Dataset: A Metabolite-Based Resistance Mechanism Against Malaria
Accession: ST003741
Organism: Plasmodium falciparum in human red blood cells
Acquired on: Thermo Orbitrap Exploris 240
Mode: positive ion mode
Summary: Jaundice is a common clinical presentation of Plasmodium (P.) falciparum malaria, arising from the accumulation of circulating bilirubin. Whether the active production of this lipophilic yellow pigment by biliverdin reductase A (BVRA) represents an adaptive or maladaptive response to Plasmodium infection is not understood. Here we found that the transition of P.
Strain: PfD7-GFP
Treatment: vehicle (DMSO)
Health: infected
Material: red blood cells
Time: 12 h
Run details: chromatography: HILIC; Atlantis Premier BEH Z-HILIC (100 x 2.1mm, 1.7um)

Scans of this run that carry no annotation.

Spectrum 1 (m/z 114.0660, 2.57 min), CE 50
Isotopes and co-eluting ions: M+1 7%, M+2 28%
- s [above 33% of base peak]: 44.049, 114.066

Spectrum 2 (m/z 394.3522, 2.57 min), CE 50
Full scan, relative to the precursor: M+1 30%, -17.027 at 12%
- s [above 33% of base peak]: 81.048, 107.128, 70.952

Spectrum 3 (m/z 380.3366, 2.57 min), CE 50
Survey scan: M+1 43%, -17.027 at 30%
- s [above 33% of base peak]: 235.213, 226.709, 148.884, 79.647, 265.548, 99.806

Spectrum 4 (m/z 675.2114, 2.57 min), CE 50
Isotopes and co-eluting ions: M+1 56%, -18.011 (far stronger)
- s [above 33% of base peak]: 177.629, 77.455, 90.336

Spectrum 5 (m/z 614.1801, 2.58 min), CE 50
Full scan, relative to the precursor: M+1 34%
- s [above 33% of base peak]: 614.180, 555.167, 496.154, 495.147
- m [8-33%]: 481.131
- w [below 8%]: 480.124, 466.105, 494.137

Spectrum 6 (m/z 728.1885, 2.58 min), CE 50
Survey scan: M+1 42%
- s [above 33% of base peak]: 521.142, 594.169, 498.148, 612.177, 638.153
- m [8-33%]: 673.518, 118.028, 217.041

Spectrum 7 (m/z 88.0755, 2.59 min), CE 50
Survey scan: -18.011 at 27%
- s [above 33% of base peak]: 88.076, 70.065

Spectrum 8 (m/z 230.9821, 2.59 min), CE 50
- s [above 33% of base peak]: 54.946, 69.755, 63.975, 60.763, 81.332, 53.638

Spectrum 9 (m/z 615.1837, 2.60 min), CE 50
- s [above 33% of base peak]: 615.183, 497.156, 556.170, 496.150
- m [8-33%]: 498.150, 482.133, 557.163, 481.122, 495.145
- w [below 8%]: 467.107, 555.164, 483.132, 468.112, 466.104

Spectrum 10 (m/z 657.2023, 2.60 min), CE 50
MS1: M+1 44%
- s [above 33% of base peak]: 91.492, 130.625, 127.733, 79.125, 289.763, 83.627, 611.611, 311.922

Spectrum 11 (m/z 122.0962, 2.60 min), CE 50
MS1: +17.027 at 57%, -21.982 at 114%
- s [above 33% of base peak]: 122.096
- w [below 8%]: 68.823, 72.586, 81.621, 42.320

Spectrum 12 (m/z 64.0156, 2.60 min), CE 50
- s [above 33% of base peak]: 59.131, 42.287, 42.895, 52.562, 42.741, 54.080, 58.809, 43.358, 55.536, 48.917, 57.090, 46.766, 57.189, 57.721

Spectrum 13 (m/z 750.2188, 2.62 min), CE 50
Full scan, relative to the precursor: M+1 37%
- s [above 33% of base peak]: 614.179, 555.167, 495.144, 496.157
- m [8-33%]: 481.128
- w [below 8%]: 264.055, 86.981, 183.939, 424.040

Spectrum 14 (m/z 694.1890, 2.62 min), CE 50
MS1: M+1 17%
- s [above 33% of base peak]: 616.178, 557.160, 498.149
- m [8-33%]: 497.142, 422.354, 675.962, 525.932, 317.355, 110.078

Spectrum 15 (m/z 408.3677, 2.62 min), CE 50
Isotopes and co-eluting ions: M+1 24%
- s [above 33% of base peak]: 94.121, 234.347, 60.331

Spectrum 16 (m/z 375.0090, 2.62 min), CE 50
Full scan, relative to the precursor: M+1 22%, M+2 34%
- s [above 33% of base peak]: 137.047, 336.113, 235.000, 215.130, 299.921

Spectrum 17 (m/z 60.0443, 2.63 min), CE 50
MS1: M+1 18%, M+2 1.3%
- s [above 33% of base peak]: 60.044, 43.018
- w [below 8%]: 42.034

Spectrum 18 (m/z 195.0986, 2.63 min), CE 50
- s [above 33% of base peak]: 45.033
- m [8-33%]: 89.060, 83.899, 52.904

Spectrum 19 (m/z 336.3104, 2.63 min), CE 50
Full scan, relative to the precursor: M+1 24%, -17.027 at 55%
- s [above 33% of base peak]: 71.236, 62.240, 56.414, 180.696, 96.664, 92.240, 88.099

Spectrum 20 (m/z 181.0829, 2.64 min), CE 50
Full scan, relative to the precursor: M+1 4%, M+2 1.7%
- s [above 33% of base peak]: 45.045
- m [8-33%]: 57.565, 74.251, 58.969, 57.881, 95.564, 115.316, 137.685

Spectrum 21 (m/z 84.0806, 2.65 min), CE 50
- s [above 33% of base peak]: 42.034

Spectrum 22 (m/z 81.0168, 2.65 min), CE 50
- s [above 33% of base peak]: 81.017
- m [8-33%]: 65.994
- w [below 8%]: 63.007, 40.325

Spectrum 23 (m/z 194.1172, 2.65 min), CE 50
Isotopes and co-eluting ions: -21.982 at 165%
- s [above 33% of base peak]: 135.044, 65.217, 194.117, 145.960, 91.819, 72.133

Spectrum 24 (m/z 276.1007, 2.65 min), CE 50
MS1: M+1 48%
- s [above 33% of base peak]: 60.081, 244.076, 141.012, 61.006

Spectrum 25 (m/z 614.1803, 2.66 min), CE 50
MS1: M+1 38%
- s [above 33% of base peak]: 614.180, 496.154, 555.167, 495.146
- m [8-33%]: 481.130, 480.124
- w [below 8%]: 466.107, 494.141, 479.118, 465.099

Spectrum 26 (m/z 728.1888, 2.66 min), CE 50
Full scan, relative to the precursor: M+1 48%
- s [above 33% of base peak]: 521.140, 594.165
- m [8-33%]: 498.150, 656.171, 610.220, 545.287, 488.155, 264.325, 480.519

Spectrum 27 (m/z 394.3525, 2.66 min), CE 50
- s [above 33% of base peak]: 394.352, 78.511, 255.436, 89.060, 122.936, 158.511, 111.265, 51.261, 55.524, 97.785, 94.141

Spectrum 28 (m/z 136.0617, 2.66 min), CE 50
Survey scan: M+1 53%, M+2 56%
- s [above 33% of base peak]: 136.062, 110.035, 119.035, 94.040
- m [8-33%]: 90.877

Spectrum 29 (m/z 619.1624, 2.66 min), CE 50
- s [above 33% of base peak]: 560.170, 501.154, 500.151, 499.150
- m [8-33%]: 498.147, 485.129, 559.166, 486.137, 558.169, 484.124
- w [below 8%]: 483.118, 394.854

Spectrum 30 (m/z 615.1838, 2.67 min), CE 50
- s [above 33% of base peak]: 615.183, 497.156, 556.171, 496.151
- m [8-33%]: 557.165, 498.149, 482.133, 481.124
- w [below 8%]: 555.167, 483.132, 495.143, 466.105, 467.107, 583.096

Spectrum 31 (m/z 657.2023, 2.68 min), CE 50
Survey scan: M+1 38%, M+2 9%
- s [above 33% of base peak]: 192.935, 188.192, 133.008, 81.403

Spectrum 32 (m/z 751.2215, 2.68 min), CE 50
- s [above 33% of base peak]: 556.171, 615.184, 557.164, 496.149, 498.152, 497.156
- m [8-33%]: 616.172, 357.184, 227.067

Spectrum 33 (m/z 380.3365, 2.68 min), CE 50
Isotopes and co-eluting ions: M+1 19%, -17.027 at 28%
- s [above 33% of base peak]: 196.490, 55.400, 337.459, 133.583, 89.885

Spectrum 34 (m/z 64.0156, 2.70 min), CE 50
- s [above 33% of base peak]: 47.384, 54.927

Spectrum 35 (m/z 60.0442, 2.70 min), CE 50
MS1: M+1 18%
- s [above 33% of base peak]: 60.044, 43.018
- w [below 8%]: 42.034

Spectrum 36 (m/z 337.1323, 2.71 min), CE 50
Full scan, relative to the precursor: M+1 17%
- s [above 33% of base peak]: 137.017, 168.060, 322.111, 337.135, 169.067

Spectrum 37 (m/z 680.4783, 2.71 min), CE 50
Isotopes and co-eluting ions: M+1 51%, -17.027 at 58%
- s [above 33% of base peak]: 223.893, 77.538, 216.911, 82.637, 123.201, 100.162

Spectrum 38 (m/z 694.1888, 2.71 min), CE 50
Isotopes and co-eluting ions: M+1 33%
- s [above 33% of base peak]: 616.175, 557.168, 498.155
- m [8-33%]: 86.015

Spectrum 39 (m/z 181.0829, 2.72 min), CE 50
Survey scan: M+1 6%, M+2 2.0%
- s [above 33% of base peak]: 45.045
- m [8-33%]: 73.785, 98.731, 47.246, 49.342, 59.010, 50.811

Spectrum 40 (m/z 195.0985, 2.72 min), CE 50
- s [above 33% of base peak]: 45.033, 89.060
- m [8-33%]: 49.952

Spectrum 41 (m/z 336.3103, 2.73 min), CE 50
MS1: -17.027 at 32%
- s [above 33% of base peak]: 68.955, 101.881, 305.837

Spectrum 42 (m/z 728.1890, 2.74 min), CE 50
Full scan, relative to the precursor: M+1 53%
- s [above 33% of base peak]: 521.144, 594.166
- m [8-33%]: 656.168, 612.181, 498.150, 622.095, 439.271

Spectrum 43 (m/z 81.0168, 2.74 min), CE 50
- s [above 33% of base peak]: 81.017
- m [8-33%]: 65.994, 63.006, 42.034, 41.963

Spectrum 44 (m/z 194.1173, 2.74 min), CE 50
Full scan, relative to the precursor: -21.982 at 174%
- s [above 33% of base peak]: 135.044, 194.117
- m [8-33%]: 56.623, 131.849, 68.626

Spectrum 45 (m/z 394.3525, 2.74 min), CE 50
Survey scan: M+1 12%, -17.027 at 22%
- s [above 33% of base peak]: 394.347, 134.095, 94.880, 240.882, 142.855

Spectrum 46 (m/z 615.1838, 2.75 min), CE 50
- s [above 33% of base peak]: 615.183, 556.171, 497.156, 496.150
- m [8-33%]: 498.151, 557.164, 482.132, 481.126, 495.145
- w [below 8%]: 483.131, 480.118, 555.164, 466.103, 467.109

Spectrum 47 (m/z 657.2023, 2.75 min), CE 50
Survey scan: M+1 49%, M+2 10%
- s [above 33% of base peak]: 124.699, 79.292, 131.790, 145.278

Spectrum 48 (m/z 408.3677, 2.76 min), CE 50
- s [above 33% of base peak]: 235.107, 126.105, 168.095, 112.886

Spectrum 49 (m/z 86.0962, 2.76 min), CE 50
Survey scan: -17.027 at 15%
- s [above 33% of base peak]: 86.096
- m [8-33%]: 58.065

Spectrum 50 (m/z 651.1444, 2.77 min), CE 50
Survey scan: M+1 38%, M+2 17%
- s [above 33% of base peak]: 615.168, 497.142, 557.163, 498.152, 483.129
- m [8-33%]: 541.134, 651.148, 482.120, 542.141, 556.155, 592.133, 616.178, 481.111, 600.139

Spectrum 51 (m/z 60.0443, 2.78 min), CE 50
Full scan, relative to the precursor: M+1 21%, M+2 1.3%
- s [above 33% of base peak]: 60.044, 43.018
- w [below 8%]: 42.034

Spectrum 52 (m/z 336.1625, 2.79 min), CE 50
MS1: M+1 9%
- s [above 33% of base peak]: 195.338, 259.687

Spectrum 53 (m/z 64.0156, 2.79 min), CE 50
- s [above 33% of base peak]: 48.764, 60.702, 44.582

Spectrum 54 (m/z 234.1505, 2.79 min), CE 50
- s [above 33% of base peak]: 86.097, 229.078, 234.149, 55.270

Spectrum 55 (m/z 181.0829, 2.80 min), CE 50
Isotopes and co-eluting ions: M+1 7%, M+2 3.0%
- s [above 33% of base peak]: 45.045, 103.980, 84.348, 58.411

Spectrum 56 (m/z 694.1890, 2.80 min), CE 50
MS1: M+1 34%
- s [above 33% of base peak]: 616.179, 557.164, 498.149, 497.138, 513.086, 636.569, 592.972

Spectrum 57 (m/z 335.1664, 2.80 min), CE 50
- s [above 33% of base peak]: 76.044, 94.055, 51.279, 62.682

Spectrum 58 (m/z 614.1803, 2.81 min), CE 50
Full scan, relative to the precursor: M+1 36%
- s [above 33% of base peak]: 614.181, 555.167, 496.155, 495.146
- m [8-33%]: 481.131, 480.122
- w [below 8%]: 466.109, 494.139

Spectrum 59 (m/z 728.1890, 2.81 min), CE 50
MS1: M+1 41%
- s [above 33% of base peak]: 521.142, 594.169
- m [8-33%]: 638.160, 498.153, 557.163, 656.182, 579.147, 143.076

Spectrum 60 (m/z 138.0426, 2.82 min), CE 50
- s [above 33% of base peak]: 120.038, 111.039, 55.934, 114.972, 95.043

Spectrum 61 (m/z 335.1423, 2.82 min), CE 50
- s [above 33% of base peak]: 108.456, 87.913, 50.736, 54.879

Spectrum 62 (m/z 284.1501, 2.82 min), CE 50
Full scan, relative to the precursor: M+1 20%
- s [above 33% of base peak]: 284.152, 267.124, 106.065, 250.100, 167.902, 110.927, 76.055

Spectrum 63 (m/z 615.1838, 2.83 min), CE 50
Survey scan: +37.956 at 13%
- s [above 33% of base peak]: 615.184, 497.156, 556.171, 496.150
- m [8-33%]: 498.149, 557.166, 482.135, 481.128, 495.146
- w [below 8%]: 555.168, 466.103, 480.116, 467.112, 483.127

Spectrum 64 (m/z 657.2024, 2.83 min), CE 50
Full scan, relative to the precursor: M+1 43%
- s [above 33% of base peak]: 197.732, 105.873, 238.086, 78.072, 92.465

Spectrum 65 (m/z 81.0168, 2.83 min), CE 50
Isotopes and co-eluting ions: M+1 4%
- s [above 33% of base peak]: 81.017
- m [8-33%]: 65.994, 63.007, 75.372, 71.313, 42.509

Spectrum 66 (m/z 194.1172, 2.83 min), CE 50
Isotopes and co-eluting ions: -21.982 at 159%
- s [above 33% of base peak]: 135.044
- m [8-33%]: 194.117, 107.050, 58.065, 174.195

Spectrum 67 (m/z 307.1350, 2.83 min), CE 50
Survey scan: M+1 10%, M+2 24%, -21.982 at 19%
- s [above 33% of base peak]: 122.072, 144.050, 200.077, 164.081

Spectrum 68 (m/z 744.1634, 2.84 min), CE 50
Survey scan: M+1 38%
- s [above 33% of base peak]: 96.932, 591.668, 625.608, 240.915

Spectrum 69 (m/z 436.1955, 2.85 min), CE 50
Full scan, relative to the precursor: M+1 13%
- s [above 33% of base peak]: 93.542, 51.940, 333.962, 95.669, 269.619, 132.487, 356.070, 109.433, 296.387

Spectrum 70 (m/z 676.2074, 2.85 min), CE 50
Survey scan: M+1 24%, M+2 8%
- s [above 33% of base peak]: 616.175, 497.143, 357.690, 488.002, 218.935

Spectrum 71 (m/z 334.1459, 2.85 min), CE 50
- s [above 33% of base peak]: 92.058, 91.054, 58.065

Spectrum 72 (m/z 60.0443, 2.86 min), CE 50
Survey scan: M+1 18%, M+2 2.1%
- s [above 33% of base peak]: 60.044
- m [8-33%]: 43.018
- w [below 8%]: 42.034

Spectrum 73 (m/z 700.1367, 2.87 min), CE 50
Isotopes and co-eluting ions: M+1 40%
- s [above 33% of base peak]: 81.908, 94.886

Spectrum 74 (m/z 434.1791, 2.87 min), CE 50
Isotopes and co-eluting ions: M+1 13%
- s [above 33% of base peak]: 428.324, 389.209, 106.019, 129.842

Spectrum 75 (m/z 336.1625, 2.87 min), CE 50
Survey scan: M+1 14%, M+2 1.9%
- s [above 33% of base peak]: 115.001, 72.493, 106.239, 180.073

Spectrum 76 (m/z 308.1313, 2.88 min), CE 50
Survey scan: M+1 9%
- s [above 33% of base peak]: 145.048, 201.074, 101.041, 51.954
- m [8-33%]: 247.895

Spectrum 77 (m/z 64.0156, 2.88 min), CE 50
- s [above 33% of base peak]: 56.478, 52.802

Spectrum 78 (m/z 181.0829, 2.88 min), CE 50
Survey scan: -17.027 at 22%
- s [above 33% of base peak]: 104.636, 109.795, 124.047, 75.088, 65.417, 77.731, 60.393, 51.646, 106.579, 63.900

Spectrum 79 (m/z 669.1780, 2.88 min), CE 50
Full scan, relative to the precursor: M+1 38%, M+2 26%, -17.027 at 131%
- s [above 33% of base peak]: 616.176, 557.164, 498.152, 497.148, 418.997

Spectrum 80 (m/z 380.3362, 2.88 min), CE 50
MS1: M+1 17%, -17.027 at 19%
- s [above 33% of base peak]: 205.445, 229.757, 302.326, 52.440, 60.350, 108.104, 120.776

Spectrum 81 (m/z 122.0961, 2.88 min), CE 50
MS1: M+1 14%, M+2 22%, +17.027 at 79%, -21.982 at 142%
- s [above 33% of base peak]: 122.096
- w [below 8%]: 98.621, 48.345

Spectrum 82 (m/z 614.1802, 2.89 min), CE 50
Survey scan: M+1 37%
- s [above 33% of base peak]: 614.180, 555.167, 496.154, 495.146
- m [8-33%]: 481.131, 480.122
- w [below 8%]: 466.108, 494.138, 465.102

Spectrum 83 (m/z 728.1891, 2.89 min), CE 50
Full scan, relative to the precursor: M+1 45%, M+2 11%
- s [above 33% of base peak]: 521.140, 594.171
- m [8-33%]: 498.159, 656.177, 612.174, 550.185, 638.168, 132.067, 321.164, 485.142, 142.885

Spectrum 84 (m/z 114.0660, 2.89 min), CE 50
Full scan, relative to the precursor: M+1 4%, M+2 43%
- s [above 33% of base peak]: 44.049, 114.066

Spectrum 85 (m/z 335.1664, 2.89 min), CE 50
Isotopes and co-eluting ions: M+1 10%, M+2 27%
- s [above 33% of base peak]: 99.433, 50.593, 71.331, 94.364

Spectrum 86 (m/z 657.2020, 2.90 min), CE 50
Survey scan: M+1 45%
- s [above 33% of base peak]: 502.139, 113.150, 153.050, 276.344, 74.914, 445.361, 284.868, 624.614, 598.738, 461.375, 356.069, 476.160, 334.106, 165.918

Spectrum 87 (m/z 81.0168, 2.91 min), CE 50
- s [above 33% of base peak]: 81.017
- m [8-33%]: 65.993, 76.898, 59.067

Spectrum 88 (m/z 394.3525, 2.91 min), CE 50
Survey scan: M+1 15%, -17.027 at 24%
- s [above 33% of base peak]: 390.168, 219.770, 89.060, 218.043, 203.927, 238.872

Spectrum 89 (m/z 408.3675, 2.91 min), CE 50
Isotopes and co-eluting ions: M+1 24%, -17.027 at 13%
- s [above 33% of base peak]: 374.152, 136.587, 328.648, 301.757, 232.659, 61.210, 275.917

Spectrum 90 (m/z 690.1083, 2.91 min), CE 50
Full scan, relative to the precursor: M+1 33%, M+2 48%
- s [above 33% of base peak]: 557.163, 616.178, 498.152, 497.143
- m [8-33%]: 292.776, 293.216

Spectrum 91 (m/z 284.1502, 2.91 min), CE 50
- s [above 33% of base peak]: 267.125, 284.152, 72.006, 67.098, 59.000
